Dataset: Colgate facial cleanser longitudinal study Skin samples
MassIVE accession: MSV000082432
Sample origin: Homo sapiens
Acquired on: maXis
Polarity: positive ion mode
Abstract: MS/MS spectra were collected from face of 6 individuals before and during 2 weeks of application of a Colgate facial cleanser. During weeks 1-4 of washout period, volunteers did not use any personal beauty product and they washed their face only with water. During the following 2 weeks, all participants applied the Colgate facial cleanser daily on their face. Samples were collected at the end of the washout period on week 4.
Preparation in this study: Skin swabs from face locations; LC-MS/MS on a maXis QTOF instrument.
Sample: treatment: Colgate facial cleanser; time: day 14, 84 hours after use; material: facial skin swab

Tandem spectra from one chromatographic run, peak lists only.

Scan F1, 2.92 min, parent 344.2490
[161.056, 26]
[163.073, 100]
[174.967, 14]
[177.088, 19]
[181.052, 19]
[213.155, 8]
[214.163, 15]
[217.102, 21]
[221.150, 23]
[237.085, 17]
[237.155, 14]
[260.122, 19]
[275.147, 15]
[289.206, 5]
[294.091, 16]
[299.089, 20]
[302.092, 18]
[325.093, 19]
[326.121, 13]
[327.187, 17]
[333.253, 17]
[336.655, 16]

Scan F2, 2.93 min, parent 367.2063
[83.899, 10]
[165.080, 17]
[180.066, 17]
[207.118, 17]
[208.092, 8]
[219.130, 32]
[235.107, 12]
[241.103, 5]
[244.111, 14]
[275.169, 11]
[299.190, 9]
[303.176, 13]
[305.169, 9]
[327.153, 14]
[328.989, 10]
[331.184, 10]
[341.244, 8]
[349.187, 23]
[351.232, 9]
[351.262, 9]
[352.241, 7]
[365.138, 11]
[365.190, 33]
[367.202, 100]

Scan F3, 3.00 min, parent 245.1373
[125.095, 6]
[145.068, 2]
[156.999, 5]
[171.102, 4]
[189.090, 8]
[202.078, 5]
[211.136, 6]
[227.123, 12]
[228.130, 4]
[245.141, 100]

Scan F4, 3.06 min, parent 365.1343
[162.014, 20]
[163.112, 13]
[163.949, 9]
[166.053, 14]
[177.111, 8]
[179.076, 17]
[197.087, 16]
[204.075, 7]
[215.139, 10]
[247.149, 18]
[304.163, 15]
[307.153, 17]
[310.979, 8]
[311.077, 12]
[324.155, 10]
[326.175, 10]
[337.174, 13]
[341.179, 13]
[345.196, 13]
[347.151, 18]
[349.213, 11]
[361.249, 3]
[363.138, 10]
[363.195, 11]
[365.133, 100]

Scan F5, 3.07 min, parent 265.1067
[86.098, 13]
[159.065, 9]
[162.064, 7]
[167.075, 6]
[173.062, 24]
[190.058, 27]
[191.062, 6]
[191.107, 11]
[203.067, 19]
[204.000, 12]
[205.083, 100]
[206.089, 9]
[209.116, 6]
[217.085, 47]
[222.089, 9]
[235.096, 9]
[237.962, 9]
[243.994, 7]
[244.079, 9]
[247.095, 6]
[247.134, 10]
[249.112, 6]
[263.134, 9]

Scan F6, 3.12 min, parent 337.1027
[96.062, 4]
[107.086, 7]
[125.012, 2]
[187.137, 4]
[191.034, 3]
[211.139, 6]
[212.966, 3]
[218.129, 4]
[222.099, 4]
[228.057, 3]
[256.829, 2]
[277.100, 3]
[278.153, 5]
[279.166, 6]
[303.067, 6]
[313.213, 7]
[322.197, 4]
[335.074, 8]
[335.144, 8]
[335.216, 7]
[337.107, 100]

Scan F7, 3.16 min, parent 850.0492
[245.939, 9]
[256.955, 4]
[297.183, 6]
[339.939, 4]
[359.939, 7]
[431.945, 6]
[471.958, 5]
[543.956, 5]
[563.935, 5]
[563.975, 7]
[583.970, 5]
[675.988, 9]
[695.990, 5]
[808.001, 100]
[809.005, 21]
[810.025, 4]
[850.046, 52]

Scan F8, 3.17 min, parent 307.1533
[151.110, 19]
[166.080, 10]
[176.808, 5]
[193.152, 8]
[195.100, 11]
[219.103, 12]
[229.117, 13]
[245.200, 11]
[247.181, 11]
[263.129, 17]
[264.173, 15]
[266.854, 13]
[273.126, 14]
[277.996, 15]
[291.135, 67]
[291.988, 4]
[292.722, 7]
[305.128, 20]
[305.248, 20]
[307.154, 100]

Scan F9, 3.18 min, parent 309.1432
[167.072, 4]
[169.078, 3]
[171.099, 6]
[198.120, 5]
[211.133, 4]
[216.098, 4]
[225.041, 5]
[236.046, 6]
[243.989, 5]
[245.128, 5]
[263.973, 5]
[267.126, 5]
[273.127, 4]
[285.865, 3]
[286.056, 5]
[290.263, 3]
[291.136, 50]
[292.139, 10]
[302.092, 5]
[307.155, 28]
[309.141, 100]

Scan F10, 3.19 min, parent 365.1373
[82.070, 17]
[167.069, 12]
[180.142, 9]
[242.066, 7]
[251.056, 13]
[253.226, 9]
[282.283, 14]
[283.053, 9]
[283.089, 8]
[307.163, 11]
[326.012, 8]
[328.236, 10]
[335.189, 14]
[337.163, 10]
[339.164, 13]
[341.156, 7]
[342.205, 9]
[343.172, 6]
[348.671, 11]
[363.180, 7]
[365.141, 100]

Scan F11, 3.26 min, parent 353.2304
[174.092, 2]
[183.969, 4]
[205.122, 3]
[230.222, 8]
[261.043, 8]
[262.942, 6]
[283.031, 3]
[292.248, 5]
[305.106, 2]
[310.021, 4]
[325.205, 8]
[327.170, 3]
[335.219, 13]
[336.182, 3]
[345.172, 6]
[348.215, 8]
[351.203, 14]
[351.296, 4]
[353.227, 100]

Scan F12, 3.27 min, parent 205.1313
[178.116, 12]
[185.997, 14]
[187.073, 17]
[195.903, 5]
[205.128, 100]

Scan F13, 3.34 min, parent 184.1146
[95.016, 13]
[97.969, 39]
[127.074, 13]
[131.971, 19]
[141.960, 31]
[159.952, 15]
[159.969, 48]
[161.103, 18]
[162.105, 15]
[166.084, 40]
[166.126, 18]
[179.108, 19]
[184.114, 100]

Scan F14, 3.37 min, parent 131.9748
[121.965, 100]

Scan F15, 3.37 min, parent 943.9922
[193.044, 8]
[247.060, 7]
[256.828, 9]
[303.099, 4]
[339.223, 7]
[346.168, 5]
[351.211, 4]
[355.100, 5]
[381.038, 6]
[385.123, 6]
[389.157, 8]
[404.944, 5]
[413.011, 4]
[414.187, 5]
[424.967, 5]
[458.199, 5]
[469.089, 4]
[491.145, 9]
[507.193, 3]
[540.383, 3]
[565.295, 5]
[566.178, 5]
[581.299, 6]
[600.041, 6]
[644.091, 6]
[647.075, 4]
[669.572, 6]
[671.447, 7]
[692.261, 5]
[739.238, 3]
[767.158, 6]
[790.001, 5]
[818.914, 5]
[839.125, 5]
[920.105, 6]
[943.993, 100]

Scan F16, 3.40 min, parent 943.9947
[281.038, 10]
[297.346, 2]
[307.174, 13]
[331.124, 8]
[350.956, 9]
[388.150, 8]
[411.199, 4]
[487.108, 8]
[495.029, 4]
[505.950, 6]
[539.073, 5]
[566.934, 7]
[576.308, 3]
[577.200, 7]
[582.224, 7]
[613.966, 7]
[616.118, 4]
[637.232, 7]
[656.227, 6]
[675.348, 4]
[717.081, 7]
[833.825, 3]
[943.986, 100]

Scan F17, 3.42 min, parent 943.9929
[363.132, 6]
[389.861, 8]
[395.083, 8]
[440.205, 2]
[445.151, 4]
[449.145, 6]
[462.093, 5]
[467.184, 8]
[489.015, 5]
[493.096, 8]
[493.546, 3]
[501.087, 6]
[553.291, 7]
[564.104, 5]
[595.881, 8]
[601.305, 5]
[602.319, 12]
[658.318, 6]
[661.056, 7]
[683.069, 10]
[739.968, 6]
[752.938, 8]
[769.077, 10]
[837.375, 7]
[860.506, 7]
[903.001, 9]
[903.824, 3]
[914.548, 4]
[943.989, 100]

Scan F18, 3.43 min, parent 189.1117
[112.086, 11]
[113.098, 12]
[139.074, 10]
[149.090, 9]
[153.978, 15]
[166.112, 8]
[167.961, 8]
[189.114, 100]

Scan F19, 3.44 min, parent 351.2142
[163.111, 4]
[165.086, 5]
[187.070, 6]
[209.073, 4]
[211.009, 4]
[211.110, 3]
[235.087, 4]
[236.101, 4]
[246.216, 3]
[277.110, 4]
[278.201, 3]
[293.132, 7]
[303.113, 2]
[307.155, 3]
[309.211, 3]
[311.188, 3]
[328.158, 3]
[333.208, 12]
[334.192, 3]
[335.187, 3]
[348.911, 2]
[349.199, 4]
[351.212, 100]

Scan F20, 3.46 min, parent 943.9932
[177.121, 8]
[206.077, 7]
[253.158, 5]
[272.174, 7]
[284.094, 5]
[297.102, 3]
[301.224, 8]
[315.116, 6]
[438.516, 8]
[455.160, 5]
[457.208, 5]
[459.143, 9]
[491.127, 5]
[504.138, 6]
[513.201, 3]
[532.954, 2]
[544.169, 8]
[547.060, 5]
[567.226, 4]
[625.321, 6]
[631.033, 6]
[638.924, 4]
[640.292, 5]
[677.213, 6]
[687.238, 7]
[727.252, 4]
[748.098, 7]
[774.237, 2]
[799.848, 5]
[846.171, 13]
[860.056, 5]
[878.058, 9]
[894.339, 6]
[922.014, 4]
[944.000, 100]

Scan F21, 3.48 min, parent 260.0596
[75.003, 4]
[92.029, 55]
[94.025, 11]
[105.073, 7]
[122.031, 5]
[169.040, 100]
[236.005, 4]
[260.062, 31]

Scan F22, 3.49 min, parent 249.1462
[129.983, 100]
[139.105, 64]
[188.149, 81]
[213.115, 60]
[230.794, 18]
[231.009, 47]
[231.221, 48]
[247.242, 21]

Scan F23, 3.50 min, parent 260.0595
[92.026, 34]
[169.040, 100]
[170.044, 11]
[171.037, 19]
[260.061, 22]

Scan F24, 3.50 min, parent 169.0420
[105.961, 12]
[107.961, 6]
[133.077, 10]
[169.042, 100]

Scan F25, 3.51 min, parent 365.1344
[167.074, 20]
[189.060, 19]
[191.073, 31]
[246.091, 16]
[259.161, 22]
[267.161, 34]
[278.970, 22]
[287.192, 18]
[293.127, 17]
[301.191, 19]
[304.044, 17]
[307.152, 6]
[309.175, 23]
[319.169, 20]
[330.111, 20]
[345.133, 14]
[348.140, 6]
[363.111, 12]
[363.187, 24]
[363.266, 16]
[365.132, 100]

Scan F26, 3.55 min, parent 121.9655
[79.019, 19]
[121.966, 100]

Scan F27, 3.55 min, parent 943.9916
[181.060, 8]
[191.068, 7]
[224.133, 5]
[239.151, 11]
[266.061, 8]
[283.167, 11]
[295.055, 8]
[309.177, 5]
[313.101, 12]
[325.074, 4]
[329.103, 8]
[333.120, 10]
[333.243, 8]
[345.147, 5]
[348.937, 10]
[382.069, 4]
[418.989, 8]
[437.203, 4]
[445.101, 6]
[451.158, 4]
[477.957, 7]
[479.252, 7]
[482.234, 8]
[545.983, 7]
[569.223, 7]
[614.092, 5]
[688.162, 8]
[696.129, 4]
[774.343, 8]
[786.294, 4]
[829.220, 6]
[829.527, 11]
[904.270, 5]
[922.008, 5]
[932.311, 4]
[943.995, 100]

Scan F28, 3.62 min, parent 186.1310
[127.096, 24]
[141.124, 14]
[145.105, 16]
[154.066, 21]
[163.114, 100]
[169.126, 8]
[170.056, 12]
[181.012, 15]
[181.127, 49]
[182.129, 16]

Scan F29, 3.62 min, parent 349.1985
[105.068, 11]
[163.077, 11]
[210.155, 12]
[219.096, 6]
[243.938, 11]
[247.076, 7]
[249.144, 8]
[293.131, 9]
[309.110, 5]
[309.140, 12]
[311.211, 7]
[326.003, 12]
[327.166, 19]
[331.217, 6]
[332.704, 28]
[333.252, 9]
[347.176, 10]
[349.197, 100]

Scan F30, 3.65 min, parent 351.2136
[84.962, 11]
[99.051, 4]
[155.019, 10]
[175.113, 8]
[183.102, 10]
[219.107, 3]
[223.138, 11]
[241.168, 9]
[242.076, 11]
[251.125, 11]
[278.015, 11]
[291.159, 18]
[309.159, 13]
[317.164, 6]
[325.196, 5]
[327.155, 7]
[328.160, 13]
[329.099, 17]
[333.213, 8]
[335.191, 13]
[349.160, 12]
[349.202, 50]
[351.209, 100]

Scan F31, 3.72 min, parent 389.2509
[149.026, 5]
[152.021, 3]
[159.077, 9]
[159.101, 8]
[167.034, 8]
[175.076, 9]
[183.065, 10]
[191.063, 8]
[207.161, 9]
[218.102, 8]
[233.053, 10]
[249.071, 6]
[259.187, 8]
[261.080, 7]
[264.136, 4]
[279.070, 8]
[279.098, 5]
[283.251, 5]
[291.089, 10]
[292.994, 7]
[307.131, 6]
[315.190, 6]
[321.087, 7]
[325.011, 6]
[329.200, 4]
[335.215, 9]
[341.198, 13]
[346.177, 7]
[355.236, 9]
[360.254, 5]
[370.021, 8]
[370.099, 6]
[370.285, 4]
[372.270, 8]
[373.176, 6]
[389.250, 100]

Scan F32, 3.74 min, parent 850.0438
[215.027, 4]
[225.933, 4]
[271.054, 4]
[276.064, 4]
[287.996, 7]
[295.037, 4]
[299.923, 5]
[302.127, 4]
[328.966, 6]
[332.130, 6]
[343.910, 5]
[359.941, 5]
[367.206, 5]
[431.951, 6]
[451.959, 4]
[495.010, 4]
[523.952, 7]
[534.012, 5]
[543.964, 11]
[548.238, 5]
[563.969, 6]
[588.596, 5]
[635.977, 6]
[655.244, 5]
[808.000, 100]
[808.998, 22]
[809.051, 7]
[850.048, 33]

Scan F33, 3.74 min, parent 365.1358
[115.078, 20]
[142.089, 14]
[167.069, 25]
[180.144, 12]
[181.053, 17]
[190.124, 15]
[205.122, 16]
[224.101, 14]
[229.074, 12]
[251.123, 12]
[261.034, 10]
[276.938, 18]
[285.195, 14]
[287.198, 12]
[299.133, 13]
[299.186, 19]
[305.124, 11]
[313.011, 13]
[318.020, 8]
[347.224, 9]
[363.206, 26]
[363.258, 16]
[365.136, 100]

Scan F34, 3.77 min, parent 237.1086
[155.108, 18]
[191.073, 12]
[237.107, 100]

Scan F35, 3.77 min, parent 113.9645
[113.964, 100]
[114.101, 51]

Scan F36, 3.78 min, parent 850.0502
[83.041, 6]
[180.069, 5]
[226.917, 6]
[230.922, 5]
[239.148, 5]
[245.946, 6]
[248.912, 6]
[273.135, 5]
[284.168, 5]
[299.929, 4]
[336.937, 5]
[339.943, 9]
[347.069, 5]
[359.112, 5]
[399.977, 6]
[401.973, 4]
[409.950, 5]
[413.262, 5]
[441.994, 4]
[452.939, 5]
[469.957, 8]
[470.146, 4]
[471.980, 4]
[482.993, 4]
[490.181, 6]
[500.999, 6]
[523.974, 5]
[543.962, 17]
[563.968, 12]
[639.076, 8]
[665.387, 5]
[675.990, 13]
[684.903, 6]
[808.000, 100]
[808.995, 27]
[850.045, 39]

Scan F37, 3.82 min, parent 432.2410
[139.111, 100]
[169.086, 50]
[173.119, 61]
[191.133, 36]
[213.137, 35]
[214.021, 46]
[219.098, 45]
[226.136, 42]
[240.112, 50]
[258.131, 67]
[258.196, 36]
[269.173, 40]
[273.174, 32]
[276.096, 33]
[276.200, 44]
[281.143, 38]
[286.100, 52]
[290.163, 57]
[290.197, 49]
[293.199, 66]
[315.154, 63]
[319.105, 67]
[321.198, 39]
[349.204, 61]
[362.269, 71]
[371.068, 39]
[373.247, 49]
[379.201, 34]
[379.275, 66]
[381.188, 42]
[383.155, 57]
[386.225, 48]
[393.292, 88]
[397.290, 65]
[414.248, 63]
[415.109, 41]

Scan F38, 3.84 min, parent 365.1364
[85.031, 16]
[115.073, 25]
[136.932, 19]
[138.059, 7]
[152.146, 18]
[161.060, 10]
[236.178, 13]
[265.134, 13]
[274.151, 25]
[279.122, 14]
[287.187, 15]
[296.102, 18]
[299.130, 18]
[303.135, 11]
[303.197, 14]
[305.130, 12]
[306.198, 10]
[319.154, 19]
[323.104, 16]
[334.141, 8]
[342.940, 10]
[344.131, 18]
[345.097, 16]
[346.265, 4]
[348.181, 12]
[349.241, 5]
[359.244, 12]
[363.206, 19]
[365.135, 100]

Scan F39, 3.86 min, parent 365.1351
[163.035, 12]
[167.069, 14]
[195.092, 12]
[201.120, 12]
[207.121, 13]
[209.081, 12]
[225.108, 13]
[227.064, 16]
[237.134, 14]
[242.094, 9]
[243.100, 13]
[249.105, 10]
[287.155, 15]
[291.194, 13]
[293.067, 16]
[305.179, 7]
[308.077, 14]
[319.151, 9]
[331.192, 11]
[341.225, 4]
[343.156, 6]
[352.765, 15]
[363.176, 30]
[365.133, 100]

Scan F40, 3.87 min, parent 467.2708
[99.085, 72]
[112.080, 66]
[116.073, 42]
[121.101, 55]
[127.111, 68]
[135.115, 63]
[151.079, 44]
[211.127, 50]
[221.116, 54]
[225.108, 61]
[248.081, 43]
[251.127, 42]
[253.084, 51]
[257.020, 82]
[257.184, 35]
[266.112, 32]
[267.118, 47]
[287.119, 46]
[293.132, 37]
[294.159, 43]
[298.130, 25]
[308.197, 21]
[367.204, 35]
[420.220, 44]
[422.266, 46]
[430.190, 35]
[431.232, 82]
[435.138, 21]
[439.902, 31]
[442.221, 60]
[443.028, 33]
[447.245, 41]
[449.241, 52]
[463.022, 21]
[465.217, 34]
[465.251, 100]
